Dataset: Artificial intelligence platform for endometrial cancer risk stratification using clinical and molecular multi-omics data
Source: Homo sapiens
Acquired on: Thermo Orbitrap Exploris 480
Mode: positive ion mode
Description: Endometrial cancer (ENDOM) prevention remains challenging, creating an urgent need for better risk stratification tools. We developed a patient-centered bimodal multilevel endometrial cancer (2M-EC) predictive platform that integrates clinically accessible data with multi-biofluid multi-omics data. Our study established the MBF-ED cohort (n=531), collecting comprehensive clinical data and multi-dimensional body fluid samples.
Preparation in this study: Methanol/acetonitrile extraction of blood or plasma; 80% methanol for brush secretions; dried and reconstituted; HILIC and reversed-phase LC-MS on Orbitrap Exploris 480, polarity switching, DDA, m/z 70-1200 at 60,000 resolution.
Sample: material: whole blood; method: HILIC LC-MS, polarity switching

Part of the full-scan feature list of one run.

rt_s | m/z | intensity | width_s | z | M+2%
418 | 450.977 | 9.7e5 | 4 | - | -
419 | 325.036 | 5.6e6 | 15 | - | -
419 | 772.996 | 3.2e6 | 3 | - | -
419 | 809.942 | 3.0e6 | 14 | 1 | -
419 | 937.001 | 2.4e6 | 3 | - | -
419 | 571.044 | 1.8e6 | 7 | - | -
419 | 489.042 | 1.7e6 | 8 | - | -
419 | 342.016 | 1.7e6 | 3 | - | -
419 | 882.954 | 1.6e6 | 12 | - | -
419 | 509.948 | 1.3e6 | 10 | - | -
419 | 446.001 | 1.3e6 | 5 | - | -
419 | 927.025 | 1.1e6 | 3 | - | -
419 | 247.004 | 9.9e5 | 10 | - | -
419 | 1054.948 | 5.5e6 | 5 | 1 | -
419 | 825.979 | 5.2e6 | 5 | 2 | -
419 | 796.958 | 5.0e6 | 5 | 1 | -
419 | 755.957 | 4.7e6 | 6 | 2 | -
419 | 714.955 | 4.5e6 | 4 | - | -
419 | 837.960 | 4.3e6 | 5 | - | -
419 | 673.954 | 4.1e6 | 5 | - | -
419 | 718.949 | 2.8e6 | 7 | - | -
419 | 879.463 | 2.7e6 | 3 | - | -
419 | 550.950 | 2.3e6 | 7 | - | -
419 | 824.971 | 2.1e6 | 6 | - | -
419 | 632.952 | 2.1e6 | 9 | - | -
419 | 931.943 | 1.9e6 | 5 | - | -
419 | 1013.947 | 1.8e6 | 3 | - | -
419 | 580.472 | 1.8e6 | 6 | - | -
419 | 861.922 | 1.7e6 | 6 | - | -
419 | 1083.969 | 1.7e6 | 3 | - | -
419 | 858.993 | 1.7e6 | 4 | - | -
419 | 943.924 | 1.5e6 | 7 | - | -
419 | 855.501 | 1.5e6 | 4 | - | -
419 | 949.486 | 1.5e6 | 3 | - | -
419 | 906.972 | 1.5e6 | 4 | - | -
419 | 710.961 | 1.3e6 | 7 | - | -
419 | 751.964 | 1.3e6 | 3 | - | -
419 | 186.984 | 1.3e6 | 7 | - | -
419 | 874.968 | 1.3e6 | 6 | - | -
419 | 930.934 | 1.2e6 | 5 | - | -
